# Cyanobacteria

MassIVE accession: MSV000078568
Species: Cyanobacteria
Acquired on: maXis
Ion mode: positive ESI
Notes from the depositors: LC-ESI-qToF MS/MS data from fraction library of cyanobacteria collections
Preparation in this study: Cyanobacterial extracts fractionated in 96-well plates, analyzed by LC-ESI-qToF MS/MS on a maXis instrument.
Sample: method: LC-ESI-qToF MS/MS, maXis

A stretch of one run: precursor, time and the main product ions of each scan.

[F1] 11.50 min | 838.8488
158.964/20; 226.953/100; 227.949/7; 292.206/7; 294.943/22; 313.208/7; 362.926/18; 362.996/7; 430.912/15; 472.923/8; 498.900/8; 510.824/7; 513.310/7; 566.891/26; 634.882/18; 635.877/10; 653.322/9; 702.869/16

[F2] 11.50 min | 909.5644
158.963/24; 226.951/100; 294.940/22; 362.927/55; 494.567/15; 498.908/17; 521.247/13; 566.889/15; 598.255/11; 606.437/12; 634.871/23; 702.858/23; 704.885/12; 770.863/25; 905.565/15; 906.579/13; 907.526/14; 909.554/29

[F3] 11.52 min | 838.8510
146.110/7; 158.964/22; 175.120/7; 211.065/7; 226.952/100; 243.945/8; 294.936/8; 362.926/16; 427.852/7; 430.912/31; 472.369/7; 479.289/7; 498.899/10; 566.886/26; 702.864/28; 703.867/9; 770.857/12; 835.512/7

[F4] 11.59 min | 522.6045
270.316/8; 282.319/3; 283.326/2; 294.858/2; 298.300/2; 311.923/2; 320.868/4; 368.160/2; 388.853/3; 478.527/2; 480.518/2; 493.166/2; 496.531/2; 518.658/2; 519.325/2; 520.441/3; 520.578/7; 522.598/100

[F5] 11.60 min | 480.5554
102.090/9; 197.226/8; 218.914/7; 242.285/8; 256.267/14; 343.129/8; 414.780/6; 441.294/7; 441.325/5; 442.294/7; 464.512/7; 477.427/8; 478.545/11; 480.548/100

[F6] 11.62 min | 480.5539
228.228/7; 242.914/6; 244.944/9; 255.287/6; 256.265/4; 257.264/5; 312.325/11; 411.334/8; 420.169/6; 439.296/6; 441.306/4; 477.401/10; 477.471/6; 478.128/8; 478.402/11; 480.549/100

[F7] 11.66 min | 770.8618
158.965/26; 160.137/17; 226.951/100; 228.955/12; 321.161/9; 335.117/8; 362.927/75; 430.916/77; 431.925/13; 460.078/9; 498.900/71; 499.907/11; 500.391/9; 500.913/9; 566.887/48; 634.875/21; 636.885/10; 702.867/9

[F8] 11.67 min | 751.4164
145.908/11; 152.075/12; 158.969/11; 174.938/11; 226.950/36; 305.242/10; 307.158/26; 308.851/12; 328.890/11; 361.216/11; 430.911/13; 447.899/12; 493.165/27; 495.165/23; 658.812/10; 748.497/11; 749.406/100; 749.516/19

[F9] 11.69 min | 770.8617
158.964/56; 158.998/11; 226.950/100; 227.957/9; 294.938/11; 362.928/40; 364.941/8; 430.917/45; 498.900/74; 499.910/12; 566.884/26; 567.874/9; 634.872/30; 634.960/10; 635.873/8; 636.877/10; 702.860/11; 705.511/8

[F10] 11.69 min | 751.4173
137.136/7; 158.962/11; 204.145/8; 226.952/15; 378.926/7; 413.240/8; 430.914/12; 435.846/7; 437.197/8; 493.165/17; 494.173/8; 494.565/8; 495.159/31; 496.169/16; 685.924/7; 688.487/7; 749.407/98; 751.407/100

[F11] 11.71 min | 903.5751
226.951/28; 362.927/14; 430.911/9; 487.248/9; 515.242/14; 519.237/11; 520.247/12; 531.237/8; 547.269/54; 548.271/17; 575.263/100; 576.266/41; 577.271/12; 634.870/12; 660.288/8; 661.299/85; 662.302/27; 871.536/9

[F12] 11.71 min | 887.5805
226.950/11; 362.920/12; 459.215/24; 473.232/40; 487.246/23; 515.242/88; 516.243/21; 519.240/11; 547.271/22; 575.263/100; 576.265/41; 577.268/10; 593.273/11; 827.552/12; 828.544/9; 869.560/13; 870.558/14; 885.554/19

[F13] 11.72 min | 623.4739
148.843/8; 206.123/8; 263.123/9; 315.231/16; 340.357/14; 347.254/100; 348.256/30; 352.890/8; 353.094/9; 362.941/16; 420.885/18; 450.433/9; 484.382/9; 509.371/8; 619.487/8; 620.290/9; 620.495/16; 621.442/12

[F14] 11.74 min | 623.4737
158.962/4; 178.146/5; 226.950/14; 281.079/4; 312.305/4; 315.227/15; 343.250/4; 347.255/100; 348.255/26; 349.262/5; 358.377/4; 366.256/4; 522.604/4; 523.587/4; 556.407/4; 620.405/6; 620.489/5; 621.449/7

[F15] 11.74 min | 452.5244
123.120/8; 180.986/8; 184.897/8; 218.923/8; 226.954/5; 259.018/7; 260.033/8; 280.876/8; 315.208/8; 382.308/9; 383.301/8; 385.181/9; 434.887/8; 450.517/5; 450.853/11; 452.518/100

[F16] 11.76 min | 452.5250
177.014/6; 184.882/8; 216.923/5; 226.956/7; 228.265/6; 230.934/5; 242.942/7; 294.938/6; 381.302/6; 382.310/5; 383.076/5; 385.296/6; 414.278/5; 437.465/5; 450.292/6; 450.731/6; 450.947/5; 452.520/100

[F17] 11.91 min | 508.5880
226.944/5; 227.997/6; 315.152/6; 343.339/6; 372.170/6; 373.042/6; 381.298/6; 436.479/6; 439.178/6; 464.540/6; 466.969/6; 477.279/7; 482.336/5; 504.314/7; 505.025/5; 508.581/100

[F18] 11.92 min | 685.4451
90.976/1; 134.998/1; 158.964/1; 226.953/2; 229.119/1; 244.919/1; 294.941/1; 311.916/1; 414.067/1; 440.020/1; 591.991/1; 617.482/1; 623.822/1; 664.454/1; 682.485/1; 682.797/1; 685.436/100

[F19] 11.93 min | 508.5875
151.963/5; 226.957/8; 266.287/5; 318.794/5; 353.810/5; 362.928/5; 373.195/7; 377.193/5; 394.962/6; 439.144/5; 471.114/3; 489.505/5; 492.483/4; 508.580/100

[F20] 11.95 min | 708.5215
326.860/6; 383.141/6; 438.854/6; 439.200/22; 440.206/6; 495.264/100; 496.264/33; 497.263/7; 551.325/45; 552.325/24; 553.347/8; 607.383/10; 608.402/10; 663.451/61; 664.454/33; 665.450/10; 705.133/7; 705.431/6

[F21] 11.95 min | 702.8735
158.963/33; 226.951/100; 227.958/6; 244.964/6; 362.926/38; 365.227/6; 430.913/65; 444.312/6; 495.266/10; 498.899/20; 499.909/8; 566.889/13; 567.902/7; 634.872/12; 663.538/6; 699.637/8; 700.559/10; 702.870/7

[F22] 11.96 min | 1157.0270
178.110/3; 226.950/8; 362.928/8; 420.868/3; 430.912/4; 490.670/3; 491.671/4; 494.380/4; 494.424/4; 494.563/100; 495.292/5; 495.566/41; 496.528/3; 496.572/7; 498.897/9; 566.892/4; 687.445/6; 1074.726/3

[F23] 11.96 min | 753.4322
158.965/14; 222.981/8; 226.948/16; 254.297/6; 321.174/7; 327.230/7; 362.929/10; 394.240/6; 427.274/7; 430.908/9; 447.916/6; 562.374/7; 685.432/100; 686.435/46; 686.526/8; 687.438/20; 692.826/8; 753.421/24

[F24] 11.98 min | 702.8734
158.962/40; 226.950/73; 294.937/14; 345.191/9; 362.927/68; 430.913/100; 431.901/9; 461.093/7; 495.257/11; 498.896/33; 498.953/7; 551.320/8; 566.883/26; 591.498/11; 634.842/8; 634.884/7; 663.444/15; 670.957/8

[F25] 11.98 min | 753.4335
128.077/6; 158.962/7; 226.951/15; 270.165/7; 283.318/5; 338.256/5; 342.291/5; 430.906/7; 446.896/8; 527.323/5; 551.501/6; 634.878/5; 641.162/5; 685.433/100; 686.435/65; 687.433/6; 691.339/5; 753.427/21

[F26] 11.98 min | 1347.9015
158.960/2; 226.952/4; 685.336/3; 685.433/100; 686.435/48; 687.434/13; 703.432/3; 727.484/2; 970.316/2; 1347.885/10

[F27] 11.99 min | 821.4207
139.084/7; 158.965/6; 161.104/10; 164.143/10; 226.951/20; 363.935/6; 430.915/14; 491.808/7; 502.869/6; 672.582/6; 683.803/6; 685.431/100; 685.506/8; 686.344/7; 686.435/49; 687.427/14; 688.490/6; 750.527/8

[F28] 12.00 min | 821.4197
157.099/6; 158.115/6; 158.970/15; 160.081/6; 160.109/5; 161.108/13; 163.117/6; 226.951/10; 228.285/5; 362.917/6; 481.151/6; 488.820/6; 528.211/6; 608.805/7; 669.006/7; 685.436/100; 686.440/46; 687.439/19

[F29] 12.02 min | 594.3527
226.951/6; 268.870/3; 283.291/3; 362.927/4; 376.282/25; 377.228/3; 377.288/8; 390.867/3; 430.912/2; 456.834/2; 457.850/3; 494.574/2; 508.561/2; 525.426/2; 591.497/4; 592.369/2; 592.500/7; 594.346/100

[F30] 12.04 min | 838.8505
158.963/14; 175.121/10; 226.952/100; 227.951/17; 294.938/19; 362.928/30; 430.914/47; 431.926/8; 498.899/16; 566.888/71; 568.896/9; 634.877/50; 685.431/10; 702.866/47; 703.858/11; 770.856/8; 770.934/11; 838.842/9

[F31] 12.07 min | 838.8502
158.961/11; 173.075/8; 175.121/22; 226.950/100; 294.944/11; 295.949/8; 362.924/42; 430.913/60; 431.912/11; 490.887/8; 498.894/16; 499.902/9; 566.887/44; 567.891/8; 634.874/18; 702.861/45; 703.866/12; 770.851/27

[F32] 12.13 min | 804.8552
146.117/100; 147.099/13; 147.129/7; 148.125/7; 158.960/13; 226.949/61; 226.982/7; 227.951/7; 273.147/8; 362.760/8; 362.925/18; 430.918/28; 498.901/13; 634.880/15; 634.945/7; 651.851/7; 766.357/7; 800.549/7

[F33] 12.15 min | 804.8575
146.117/100; 146.148/6; 158.961/9; 226.952/28; 227.957/6; 235.130/6; 243.944/7; 277.185/6; 362.926/8; 430.915/24; 488.803/6; 494.558/6; 498.901/15; 566.886/12; 570.874/6; 634.870/13; 635.865/6; 801.044/7

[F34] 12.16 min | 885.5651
158.963/23; 226.951/68; 362.924/42; 430.915/23; 459.213/25; 487.245/33; 494.559/20; 498.888/21; 515.235/34; 516.243/21; 547.268/18; 575.261/100; 576.273/31; 577.261/17; 825.529/46; 827.544/30; 869.543/23; 882.804/19

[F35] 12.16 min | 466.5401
129.990/3; 185.889/3; 186.859/4; 226.954/2; 238.055/3; 242.282/11; 301.100/3; 304.925/3; 362.925/7; 400.999/3; 430.916/6; 450.475/2; 451.033/3; 463.346/2; 463.378/3; 464.509/3; 466.533/100

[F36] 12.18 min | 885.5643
226.950/3; 362.922/2; 430.911/2; 459.216/2; 461.234/2; 473.231/2; 474.228/1; 494.558/2; 515.241/2; 566.882/2; 575.263/9; 576.266/4; 825.521/3; 826.526/3; 827.533/2; 828.543/1; 883.350/1; 885.553/100

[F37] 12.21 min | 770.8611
108.082/18; 158.962/16; 226.952/100; 329.255/6; 351.220/6; 362.930/20; 363.928/12; 430.914/57; 498.900/29; 499.909/9; 522.605/6; 530.813/6; 562.362/6; 566.889/32; 618.529/6; 634.877/20; 701.490/7; 702.862/9

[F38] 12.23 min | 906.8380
226.952/100; 227.958/15; 294.935/14; 362.926/45; 430.916/15; 515.232/14; 547.266/25; 566.886/17; 575.262/55; 576.261/17; 634.876/28; 636.883/11; 661.296/27; 662.304/13; 702.857/20; 770.848/38; 903.557/56; 904.567/42

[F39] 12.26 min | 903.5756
158.965/21; 226.951/100; 294.938/15; 362.927/29; 430.913/24; 498.900/22; 515.244/11; 547.272/15; 548.271/12; 566.885/12; 575.267/38; 634.875/29; 661.295/17; 662.298/15; 702.862/40; 770.851/31; 838.848/12; 903.563/73

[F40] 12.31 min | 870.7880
158.962/15; 226.950/100; 294.941/11; 362.923/20; 430.913/18; 431.922/14; 498.911/17; 566.885/23; 567.885/9; 577.452/9; 586.218/8; 624.781/8; 670.536/8; 702.860/16; 735.496/8; 737.176/8; 838.836/8; 867.543/14

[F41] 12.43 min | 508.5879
158.962/7; 218.928/7; 226.248/7; 226.945/10; 237.215/7; 270.309/16; 298.271/6; 306.937/7; 371.159/7; 371.259/6; 374.148/7; 505.433/8; 506.530/12; 507.024/7; 508.582/100

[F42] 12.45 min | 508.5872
158.972/6; 226.950/10; 255.289/6; 257.306/7; 270.313/7; 282.291/7; 375.092/7; 427.131/6; 493.523/6; 505.483/6; 506.564/8; 508.582/100

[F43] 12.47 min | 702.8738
158.964/31; 159.968/9; 226.951/100; 227.952/10; 294.942/8; 362.927/20; 427.902/5; 430.913/67; 431.251/6; 431.919/9; 432.924/8; 494.578/5; 498.903/10; 566.893/15; 567.892/9; 699.587/4; 699.631/5; 700.562/5

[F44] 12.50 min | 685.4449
142.954/4; 158.967/6; 192.139/4; 226.953/15; 230.928/4; 261.123/4; 261.174/4; 263.125/4; 301.174/4; 320.874/4; 330.857/5; 362.949/9; 413.273/4; 459.290/4; 520.596/5; 619.490/4; 683.435/4; 685.437/100
